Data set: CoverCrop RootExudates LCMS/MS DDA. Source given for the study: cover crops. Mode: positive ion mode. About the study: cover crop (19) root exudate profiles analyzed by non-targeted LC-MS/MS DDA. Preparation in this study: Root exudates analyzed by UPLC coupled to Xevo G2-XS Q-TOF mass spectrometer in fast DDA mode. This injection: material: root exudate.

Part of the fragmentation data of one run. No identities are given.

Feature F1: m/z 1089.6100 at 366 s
{"MZ": [423.3633,424.3698,581.3845,599.3962,405.3523,943.5286,944.5311,323.0980,441.3750,293.1218,147.0648,582.3919,569.4261,581.4062], "ab": [1000,306,200,153,108,88,88,81,70,69,68,60,56,56]}

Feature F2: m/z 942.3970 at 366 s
{"MZ": [515.2316,942.3934,722.3044,269.0944,560.2499,780.3389,677.2839,781.3380,723.3000,516.2344,431.1465,423.3616,762.3177,780.3661], "ab": [1000,971,937,769,601,580,340,267,260,230,173,170,168,143]}

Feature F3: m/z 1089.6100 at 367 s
{"MZ": [423.3626,424.3669,599.3973,581.3865,943.5309,441.3730,405.3530,582.3884,944.5314,323.1017,293.1237,763.4590,551.4114,147.0670], "ab": [1000,314,189,187,153,119,109,102,84,79,71,61,53,37]}

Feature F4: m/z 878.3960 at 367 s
{"MZ": [512.2493,281.1267,674.3004,513.2552,467.2368,878.3870,698.3302,484.2538,699.3302,530.2451,716.3441,281.1436,717.3516,674.3329], "ab": [1000,451,365,322,207,199,140,130,113,112,112,110,101,63]}

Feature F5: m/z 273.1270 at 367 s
{"MZ": [173.1194,256.2050,192.1426,256.2623,149.0947,173.1111,145.0626,182.0832,81.0692,146.9239,231.1999,117.9987,192.9538,227.8671], "ab": [1000,686,562,550,538,520,501,440,428,379,379,367,354,354]}

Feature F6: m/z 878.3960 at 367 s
{"MZ": [512.2486,281.1324,674.2999,698.3275,878.3975,513.2529,675.2999,417.1773,467.2319,699.3499,484.2656,716.3389,449.2079,449.2250], "ab": [1000,649,373,286,262,226,213,190,168,147,147,110,95,87]}

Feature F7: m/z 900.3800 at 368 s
{"MZ": [900.3780,707.5839,589.3333,892.7715,496.2801,430.2873,690.2940,745.4208,883.2646,467.6971,864.3525,855.3536,644.8224,714.2807], "ab": [1000,41,32,32,31,25,23,22,22,21,20,19,17,17]}

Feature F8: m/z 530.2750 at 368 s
{"MZ": [490.6728,294.6770], "ab": [1000,789]}

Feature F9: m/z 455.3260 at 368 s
{"MZ": [437.3423,438.3445,419.3320,175.1458,187.1529,231.1763,425.3351,189.1647,249.1864,203.1775,425.3528,147.1168,133.1028,149.1310], "ab": [1000,282,219,176,175,169,160,141,128,123,121,107,98,96]}

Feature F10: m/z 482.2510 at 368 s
{"MZ": [133.0905,144.0768,166.0892,89.0597,188.1090,399.9676,418.2885,177.1102,114.0883,254.1996,151.0356,89.0670,133.0829,189.1247], "ab": [1000,698,671,601,536,522,508,447,386,373,312,292,274,271]}

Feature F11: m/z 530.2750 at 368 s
{"MZ": [455.3465], "ab": [1000]}

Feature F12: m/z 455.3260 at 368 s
{"MZ": [437.3425,425.3431,438.3467,175.1489,231.1746,249.1874,419.3316,189.1656,426.3478,187.1478,147.1175,119.0867,203.1781,135.1162], "ab": [1000,272,261,194,177,162,161,150,101,100,98,86,82,80]}

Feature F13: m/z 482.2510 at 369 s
{"MZ": [482.2450,210.1224,266.2131,89.0584,309.1355,144.0754,283.2404,269.1091,258.0524,212.1679,446.0331,133.0835,361.3125,440.7350], "ab": [1000,539,498,449,449,376,376,359,351,327,318,310,310,310]}

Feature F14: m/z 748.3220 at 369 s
{"MZ": [281.1284,512.2511,467.2289,562.2311,449.1457,282.1332,730.3185,534.2346,484.2573,449.2204,748.3288,563.2330,720.3412,513.2535], "ab": [1000,234,152,145,129,100,83,82,67,61,55,48,43,41]}

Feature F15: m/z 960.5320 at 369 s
{"MZ": [458.3685,457.3651,616.3962,440.3618,439.3564,476.3833,475.3786,191.1802,634.4005,814.4653,615.3853,459.3773,456.3568,652.4174], "ab": [1000,811,557,543,421,417,386,379,303,300,196,192,164,162]}

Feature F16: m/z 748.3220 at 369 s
{"MZ": [281.1284,512.2507,467.2314,562.2311,449.1454,282.1318,730.3200,449.2185,748.3325,534.2365,484.2570,720.3359,513.2567,563.2342], "ab": [1000,234,171,162,135,115,94,94,82,74,71,65,56,50]}

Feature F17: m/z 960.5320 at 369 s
{"MZ": [458.3729,440.3629,457.3670,616.3916,439.3574,191.1804,476.3830,814.4604,422.3536,421.3477,475.3848,634.3952,475.3678,459.3826], "ab": [1000,674,584,493,426,383,368,270,264,180,174,137,126,125]}

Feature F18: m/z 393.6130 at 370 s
{"MZ": [284.1142,262.1033,269.1117,263.1295,297.1330,275.1141,275.1287,212.0836,115.0823,381.1228,174.0515,385.1518,233.0893,375.3076], "ab": [1000,238,179,176,166,128,127,110,93,89,88,87,86,86]}

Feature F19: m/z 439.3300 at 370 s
{"MZ": [421.3493,191.1833,95.0852,161.1301,269.2247,107.0864,133.1007,173.1348,175.1504,219.1741,135.1197,215.1766,147.1236,201.1653], "ab": [1000,676,662,653,593,518,514,509,502,495,491,483,461,451]}

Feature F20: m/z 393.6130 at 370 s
{"MZ": [284.1142,297.1266,269.1085,233.0935,229.0334,187.1517,321.1290,145.1089,352.1241,375.2059,274.1504,205.0825,146.0622,219.1364], "ab": [1000,289,165,157,135,125,115,112,97,92,88,82,80,78]}

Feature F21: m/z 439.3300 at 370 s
{"MZ": [203.1779,219.1780,147.1189,159.1176,201.1619,189.1649,163.1465,215.1756,107.0925,119.0850,161.1303,121.1044,421.3419,107.0851], "ab": [1000,927,839,830,784,657,634,627,619,616,600,583,520,465]}

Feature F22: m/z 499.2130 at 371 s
{"MZ": [453.1088,89.0595,346.0724,193.1266,417.2420,302.0800,344.2702,299.2642,328.0713,298.1618,133.0811,487.6742,426.3273,284.1853], "ab": [1000,753,739,696,681,652,638,623,609,594,565,565,507,503]}

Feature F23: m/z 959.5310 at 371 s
{"MZ": [439.3575,421.3467,615.3902,440.3600,457.3682,633.4001,616.3939,597.3757,422.3544,458.3702,634.4085,215.1857,814.4657,616.4131], "ab": [1000,480,417,256,185,139,124,115,110,83,59,59,51,44]}

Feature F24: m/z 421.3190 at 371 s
{"MZ": [207.0652,305.1080,149.1340,187.1584,213.1721,157.0833,237.0804,149.0209,215.1810,253.1930,280.2148,203.1790,363.0356,189.0585], "ab": [1000,578,540,483,447,394,388,376,360,360,360,342,326,320]}

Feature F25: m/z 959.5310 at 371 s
{"MZ": [439.3579,421.3456,440.3611,615.3860,457.3660,597.3827,633.3990,616.3845,598.3761,615.4112,616.4114,813.4514,381.3144,422.3629], "ab": [1000,313,243,214,183,162,146,92,60,59,55,51,49,47]}

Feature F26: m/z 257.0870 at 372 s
{"MZ": [91.0543,155.0857,105.0337,128.0617,141.0718,183.1159,129.0693,105.0724,143.0877,178.0817,117.0707,171.0809,168.0947,131.0848], "ab": [1000,750,507,480,474,394,292,272,266,259,249,248,244,221]}

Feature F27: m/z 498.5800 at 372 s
{"MZ": [477.7348,152.0550,117.0606,448.7278,264.1566,418.1396,372.2095,439.0957,258.1717,458.1740,399.1927,327.1792,307.0959,97.1069], "ab": [1000,853,736,720,691,691,603,603,574,559,544,515,500,485]}

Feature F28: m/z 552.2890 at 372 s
{"MZ": [396.1198], "ab": [1000]}

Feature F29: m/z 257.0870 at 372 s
{"MZ": [155.0881,91.0556,105.0340,128.0616,105.0714,171.0828,117.0708,183.1152,142.0787,168.0941,131.0847,143.0877,141.0673,115.0549], "ab": [1000,984,508,384,356,339,330,312,277,276,272,260,257,257]}

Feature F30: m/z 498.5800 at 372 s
{"MZ": [308.2302,431.2234,481.2212,253.1124,400.2097,282.0734,438.2152,496.5968,358.2834,356.0591,256.2127,336.2477,412.1475,437.2351], "ab": [1000,945,945,873,854,837,837,745,673,636,564,545,545,545]}

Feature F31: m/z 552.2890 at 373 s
{"MZ": [268.2199], "ab": [1000]}

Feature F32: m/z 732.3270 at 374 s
{"MZ": [281.1284,512.2557,282.1335,467.2375,449.2221,253.1355,433.1573,714.3181,484.2550,546.2388,715.3355,467.2144,704.3442,528.2285], "ab": [1000,195,132,108,94,79,70,67,50,47,41,40,38,34]}

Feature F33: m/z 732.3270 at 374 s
{"MZ": [281.1295,512.2498,282.1340,467.2267,433.1517,546.2365,253.1368,484.2643,449.2153,528.2222,714.3282,732.3338,221.0983,450.2251], "ab": [1000,110,107,91,82,59,58,56,56,55,49,34,32,29]}

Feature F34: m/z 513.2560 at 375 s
{"MZ": [417.3440,356.7138,133.0898,209.0882,368.3793,182.1632,335.6758,286.0874,426.0456,385.6547,496.3756,491.2682,473.3112,439.1898], "ab": [1000,982,896,879,844,793,776,724,724,707,707,672,638,620]}

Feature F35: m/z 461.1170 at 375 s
{"MZ": [265.1078,207.0670,247.0585,266.1152,149.0233,229.0464,208.0689,403.0916,237.0779,215.0945,403.1080,403.1219,229.0608,287.0859], "ab": [1000,313,102,92,88,44,34,31,27,20,18,15,13,13]}

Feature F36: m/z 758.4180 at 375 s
{"MZ": [758.4264,735.3874,231.1718,226.1026,411.8251,569.9947,706.3475,445.1375,445.2589,522.1557,728.8962,595.3178,616.7725,634.2221], "ab": [1000,23,13,12,12,12,12,10,10,10,10,10,10,9]}

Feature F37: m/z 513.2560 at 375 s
{"MZ": [121.0488,496.2705,180.0930,437.2231,241.1035,309.2644,457.2535,124.0826,228.1538,332.1811,431.0923,89.0621,339.2396,285.1418], "ab": [1000,909,818,727,712,621,621,595,576,576,576,561,561,545]}

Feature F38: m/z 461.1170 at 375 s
{"MZ": [265.1078,207.0662,149.0245,266.1106,403.1004,247.0578,189.0546,208.0721,229.0457,237.0708,208.0625,422.2838], "ab": [1000,225,79,52,50,38,22,18,15,15,14,11]}

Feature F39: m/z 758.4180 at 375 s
{"MZ": [758.4233,717.8229,220.2034,691.8741,703.9925,692.2686,339.0925,616.3126,639.2872,568.5707,496.3484,267.1623,534.2238,535.7249], "ab": [1000,25,24,23,22,21,19,19,19,18,17,15,14,14]}

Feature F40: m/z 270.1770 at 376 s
{"MZ": [124.1119,152.1077,107.0860,125.0964,79.0552,100.1123,83.0855,97.1011,125.1151,153.1112,135.0797,224.2028,142.1210,91.0582], "ab": [1000,837,233,153,141,127,106,82,54,52,42,40,36,34]}

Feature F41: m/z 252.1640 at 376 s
{"MZ": [124.1130,107.0853,79.0566,152.1084,125.0973,83.0866,79.0515,100.1157,97.0994,82.0684,135.0781,223.1370,208.1155,209.1260], "ab": [1000,373,258,228,211,181,140,134,118,98,79,70,67,66]}

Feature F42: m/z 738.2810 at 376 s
{"MZ": [315.1135,316.1159,604.2270,649.2480,621.2733,650.2521,621.2560,649.2228,287.1122,605.2322,621.2366,622.2335,307.1374,450.1980], "ab": [1000,131,46,32,28,27,20,18,18,17,16,15,14,13]}

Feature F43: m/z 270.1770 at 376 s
{"MZ": [124.1124,152.1071,107.0876,125.0961,83.0864,100.1128,79.0554,97.1021,125.1161,153.1127,142.1252,98.0990,135.0812,153.0917], "ab": [1000,906,194,139,137,136,128,103,69,56,53,44,32,21]}

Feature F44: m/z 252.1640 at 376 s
{"MZ": [124.1125,79.0565,83.0872,107.0850,100.1113,152.1108,125.0940,97.0989,152.1046,97.1068,125.1070,77.0441,82.0660,81.0687], "ab": [1000,510,450,395,142,124,120,103,101,98,93,77,62,61]}

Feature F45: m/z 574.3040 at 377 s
{"MZ": [274.1269,462.8230,489.0619,423.1283,298.1404,465.8603,249.1058,515.1636,428.1799,325.1994,121.0831,347.1999,447.2275,446.3129], "ab": [1000,848,628,619,571,562,505,457,447,400,390,381,362,343]}

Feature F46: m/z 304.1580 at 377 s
{"MZ": [103.0591,94.0658,115.0593,225.1013,260.1085,217.1046,179.1076,165.0693,216.0968,162.0532,179.1197,215.1123,286.1951,105.0369], "ab": [1000,883,784,767,750,683,667,650,634,600,584,567,533,483]}

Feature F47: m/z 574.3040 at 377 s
{"MZ": [331.2623,267.0811,415.0810,557.3415,491.2873,326.0293,284.1877,522.2354,453.2826,324.0586,375.2200,458.1018,232.1632,538.3907], "ab": [1000,880,731,716,702,686,642,582,567,552,552,537,508,508]}

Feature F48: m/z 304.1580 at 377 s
{"MZ": [94.0648,235.1272,124.0825,217.0363,146.0645,277.0707,186.1273,221.0984,139.1174,261.2369,105.0373,246.1407,205.1003,229.1053], "ab": [1000,722,696,696,608,595,544,532,481,456,431,431,380,342]}

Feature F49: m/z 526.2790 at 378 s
{"MZ": [526.2805,144.0751,188.1034,509.2990,166.0964,112.1157,221.1396,166.0843,398.2449,509.2666,397.2003,496.1343,138.1367,361.2276], "ab": [1000,388,181,160,143,118,116,102,102,98,96,96,91,87]}

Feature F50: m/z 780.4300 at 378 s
{"MZ": [780.4380,269.1038,726.8484,515.2275,708.4310,301.2563,736.3057,269.0848,536.9224,571.8165,225.0686,270.0970,516.2354,353.2339], "ab": [1000,24,20,19,19,18,17,16,15,14,14,13,12,11]}

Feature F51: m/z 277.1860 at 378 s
{"MZ": [91.0538,201.0480,133.1072,93.0696,149.1345,119.0871,81.0780,95.0877,105.0724,135.1185,55.0577,195.0822,129.0705,67.0550], "ab": [1000,894,716,678,568,549,545,515,410,402,311,288,274,269]}

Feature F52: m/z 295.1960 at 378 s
{"MZ": [95.0850,93.0702,147.1168,133.1007,135.1213,161.0968,81.0712,79.0535,77.0424,107.0883,183.1458,95.0518,149.0966,165.1210], "ab": [1000,684,593,519,515,469,410,367,355,327,254,240,234,224]}

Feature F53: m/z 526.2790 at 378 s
{"MZ": [526.2782,133.0888,188.1032,166.0944,418.1731,488.1141,491.2794,144.0739,483.2629,485.1960,439.2397,486.2261,297.1374,369.7921], "ab": [1000,354,354,267,241,241,231,220,220,214,209,209,193,188]}

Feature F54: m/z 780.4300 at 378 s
{"MZ": [560.2607,269.0872,269.0984,515.2355,221.0932,561.2484,619.1524,738.1506,606.6624,715.5466,669.3320,451.1525,516.1836,516.2234], "ab": [1000,870,847,650,613,533,387,365,336,328,321,307,292,277]}

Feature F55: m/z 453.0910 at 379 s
{"MZ": [305.1001,149.0258,265.1115,207.0646,247.0539,247.0708,149.0375,435.2366,207.0727,137.1411,306.0966,238.0990,187.1510,353.0715], "ab": [1000,692,504,330,253,160,140,128,121,110,92,83,78,77]}

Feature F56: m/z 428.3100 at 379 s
{"MZ": [242.2116,142.1215,142.1279,314.2314,229.0434,143.1253,146.0654,243.2141,96.0950,112.1126,156.9859,143.1304,315.2384,369.2035], "ab": [1000,942,508,251,94,86,77,75,68,68,52,50,49,49]}

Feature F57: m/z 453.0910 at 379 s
{"MZ": [305.1005,265.1086,149.0303,149.0212,207.0665,247.0554,248.0637,254.1320,247.0648,306.0955,395.1076,349.1625,435.3374,179.0957], "ab": [1000,547,491,277,199,167,160,117,115,104,84,78,74,73]}

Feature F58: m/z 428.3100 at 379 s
{"MZ": [142.1233,242.2127,243.2117,314.2341,314.2491,143.1304,185.0074,229.0437,60.0432,219.1115,230.0573,272.0796,155.1020,197.0863], "ab": [1000,640,171,141,96,94,73,38,35,31,31,31,30,28]}

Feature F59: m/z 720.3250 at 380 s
{"MZ": [281.1288,282.1322,512.2486,467.2294,449.2204,484.2574,534.2359,720.3325,702.3235,253.1344,468.2337,449.2349,513.2505,421.1478], "ab": [1000,138,136,123,89,69,59,57,52,39,34,31,28,21]}

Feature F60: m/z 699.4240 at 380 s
{"MZ": [369.1948,370.2013,577.4224], "ab": [1000,107,11]}

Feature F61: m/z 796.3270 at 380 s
{"MZ": [269.0926,515.2312,560.2522,796.3389,516.2383,251.0828,561.2582,270.0943,449.1442,550.1920,416.1608,778.3228,769.3445,532.1932], "ab": [1000,426,407,145,128,104,102,91,85,85,80,59,59,52]}

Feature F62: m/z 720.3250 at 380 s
{"MZ": [281.1285,512.2515,467.2293,282.1324,484.2557,449.2193,534.2334,513.2598,253.1349,421.1538,468.2336,702.3171,516.2222,535.2455], "ab": [1000,188,141,129,70,68,63,49,43,41,37,28,26,23]}

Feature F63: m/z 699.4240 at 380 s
{"MZ": [369.1944,370.1990,370.2205,682.4264,507.2631,412.0849,351.1846,681.4042,544.8063], "ab": [1000,97,28,20,14,11,11,11,11]}

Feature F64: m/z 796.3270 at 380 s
{"MZ": [269.0919,515.2277,560.2515,796.3253,561.2551,270.0970,550.1965,532.1832,398.1500,449.1446,778.3254,416.1606,768.3336,516.2282], "ab": [1000,436,313,132,126,98,91,83,81,79,70,68,67,64]}

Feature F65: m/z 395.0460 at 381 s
{"MZ": [149.0244,207.0639,171.0049,322.1368,229.0476,149.0350,250.1347,185.0603,293.1803,288.2472,203.1111,207.0749,229.0622,290.1445], "ab": [1000,365,270,246,221,187,110,102,102,99,97,86,86,84]}

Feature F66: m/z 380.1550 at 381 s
{"MZ": [362.2422,298.1803,298.1978,246.1225,252.9854,295.1161,189.0459,330.1301,280.1470,290.2113,297.1285,299.0693,293.1494,95.0859], "ab": [1000,716,569,468,440,422,413,394,376,376,376,376,367,358]}

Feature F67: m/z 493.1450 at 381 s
{"MZ": [265.1078,207.0648,229.0673,266.1111,149.0220,352.9987,411.0435,189.0581,189.0507,269.1005,149.0324], "ab": [1000,104,89,84,31,26,26,20,20,16,12]}

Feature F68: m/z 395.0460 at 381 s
{"MZ": [149.0231,207.0653,171.0062,229.0495,149.0312,208.0688,230.0505,207.0793,150.0304,127.0205,121.0335,195.1141,368.1925,378.1894], "ab": [1000,340,275,251,212,195,125,94,78,77,61,56,50,48]}

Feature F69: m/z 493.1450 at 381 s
{"MZ": [265.1080,207.0665,266.1095,352.9996,229.0672,149.0278,229.0800,189.0584,229.0591,435.1270,411.0471,208.0777,229.0480,269.1083], "ab": [1000,185,99,49,47,30,30,29,26,18,15,11,11,11]}

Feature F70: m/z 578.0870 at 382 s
{"MZ": [207.0652,411.0394,149.0241,355.0818,352.9969,412.0417,208.0680,356.0921,309.0476,354.0027,121.0330,297.0370,226.0415,391.7881], "ab": [1000,612,493,184,98,83,52,46,30,28,25,25,25,23]}

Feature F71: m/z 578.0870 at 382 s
{"MZ": [207.0670,149.0247,411.0415,355.0832,412.0441,208.0751,353.0025,121.0338,354.0052,226.0376,297.0448,429.0505,309.0642,157.0947], "ab": [1000,751,737,303,181,100,89,61,47,45,44,42,35,31]}

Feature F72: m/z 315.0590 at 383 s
{"MZ": [300.0642,273.0759,258.0545,301.0710,209.0465,192.0429,233.1152,177.0186,273.0857,273.0670,255.0689,123.0440,230.0597,209.0554], "ab": [1000,101,93,86,78,54,50,46,45,43,36,32,28,28]}

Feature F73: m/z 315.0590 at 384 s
{"MZ": [300.0656,233.1152,301.0695,258.0538,192.0390,232.1136,209.0381,159.1194,230.0593,192.0528,275.1655,273.0869,258.0685,133.0416], "ab": [1000,278,175,127,103,57,55,53,50,49,48,47,47,44]}

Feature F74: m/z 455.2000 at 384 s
{"MZ": [211.0950,267.1202,245.1381,171.1035,212.0980,268.1232,268.1341,125.0987,246.1427,267.1460,172.1042], "ab": [1000,908,148,112,51,48,41,37,34,21,20]}

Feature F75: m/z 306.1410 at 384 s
{"MZ": [148.0397,230.1181,133.0289,231.1223,166.0517,120.0439,149.0433,120.0498,149.0254,134.0273,92.0514,105.0348,134.0399,91.0541], "ab": [1000,391,178,61,54,54,39,38,32,24,22,17,14,14]}

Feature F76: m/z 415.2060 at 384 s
{"MZ": [125.0962,97.1024,171.0992,107.0894,171.1102,83.0891,126.1001,135.0831,227.1257,107.0838,153.0920,397.2209,55.0570,79.0523], "ab": [1000,726,450,232,161,119,105,79,65,65,61,59,54,52]}

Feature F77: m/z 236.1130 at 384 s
{"MZ": [221.1204,220.1142,234.1328,222.1275,222.1184,180.0859], "ab": [1000,238,152,68,64,52]}

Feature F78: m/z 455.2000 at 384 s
{"MZ": [211.0940,267.1214,245.1375,171.1040,268.1256,125.0963,212.1029,212.0942], "ab": [1000,943,119,98,97,43,38,29]}

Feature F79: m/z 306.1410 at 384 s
{"MZ": [148.0396,230.1169,133.0301,166.0515,149.0427,231.1216,120.0440,149.0260,105.0330,134.0286,103.0210,149.0163,202.1216,92.0479], "ab": [1000,419,128,72,55,54,31,31,17,17,16,14,13,13]}

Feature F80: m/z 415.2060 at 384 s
{"MZ": [125.0963,171.1018,97.1016,211.0647,369.1928,107.0841,415.2051,227.1391,83.0913,83.0863,79.0550,333.1726,135.0830,126.0980], "ab": [1000,816,696,333,324,272,154,143,115,110,104,104,98,94]}

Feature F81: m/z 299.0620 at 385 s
{"MZ": [284.0688,267.0670,283.0630,239.0717,151.0377,228.0807,134.0386,227.0768,243.1101,227.0642,224.0458,240.0742,239.0841,268.0752], "ab": [1000,356,159,147,118,109,74,67,62,61,53,49,46,40]}

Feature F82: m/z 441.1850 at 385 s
{"MZ": [295.1531,241.1021,301.0515,381.3008,95.0858,251.0535,368.0273,423.2809,423.2433,350.2039,112.1160,423.2006,254.2100,195.1265], "ab": [1000,969,598,587,567,567,526,495,484,474,433,422,410,392]}

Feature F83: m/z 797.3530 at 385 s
{"MZ": [797.3587,635.2998,720.1386,618.2203,576.0858,636.3112,347.0882,582.2860,649.3433,398.2472,536.2491,537.2071,586.1979,533.1712], "ab": [1000,45,27,21,18,16,14,14,14,13,13,12,12,12]}

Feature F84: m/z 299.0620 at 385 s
{"MZ": [284.0670,267.0675,285.0743,151.0438,239.0681,228.0838,211.0773,227.0699,283.0608,224.0486,243.1015,151.0310,134.0353,240.0736], "ab": [1000,276,151,141,99,94,78,74,73,59,46,43,39,39]}

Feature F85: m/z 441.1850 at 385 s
{"MZ": [314.2354,188.0704,224.1142,341.1682,331.0961,113.1268,239.1792,424.0857,99.0498,296.1650,423.2333,327.1216,154.1290,383.3356], "ab": [1000,795,735,735,687,639,602,602,566,554,542,518,506,482]}

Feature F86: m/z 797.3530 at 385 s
{"MZ": [797.3512,691.7393,635.3033,760.3841,518.8763,762.3864,467.2523,732.8267,556.3073,727.4532,719.3694,140.0696,612.0956,768.3328], "ab": [1000,71,60,49,38,33,31,30,28,26,25,24,23,23]}

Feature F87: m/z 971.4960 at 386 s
{"MZ": [469.3315,451.3219,470.3360,627.3527,452.3240,825.4265,628.3573,645.3589,411.2911,439.3207,646.3667,129.0560,826.4362,433.3114], "ab": [1000,323,229,164,92,67,46,45,41,37,33,32,28,27]}

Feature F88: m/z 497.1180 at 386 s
{"MZ": [251.0921,149.0238,265.1073,193.0500,207.0661,287.0940,252.1005,369.7118,265.1216,273.0706,150.0270,382.0630,479.2213,470.6850], "ab": [1000,791,350,155,137,113,110,91,87,78,70,68,63,62]}

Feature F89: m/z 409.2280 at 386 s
{"MZ": [409.2259,369.2104,369.1903,283.0923,369.1513,206.0299,238.2298,316.2022,347.2641,391.1925,318.1293,154.1169,273.1252,352.2953], "ab": [1000,935,874,575,537,499,451,412,396,384,374,355,345,345]}

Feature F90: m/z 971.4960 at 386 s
{"MZ": [469.3311,451.3207,470.3356,627.3523,825.4286,452.3315,628.3575,645.3610,439.3159,487.3371,147.0666,411.2932,826.4271,663.3829], "ab": [1000,310,269,194,71,61,55,53,48,42,42,41,36,30]}

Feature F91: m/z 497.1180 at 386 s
{"MZ": [265.1089,251.0942,149.0263,193.0539,252.0949,149.0341,378.3438,207.0590,193.0474,161.0629,266.1149,207.0699,433.1872,241.1659], "ab": [1000,899,598,438,310,254,246,227,222,167,160,153,146,141]}
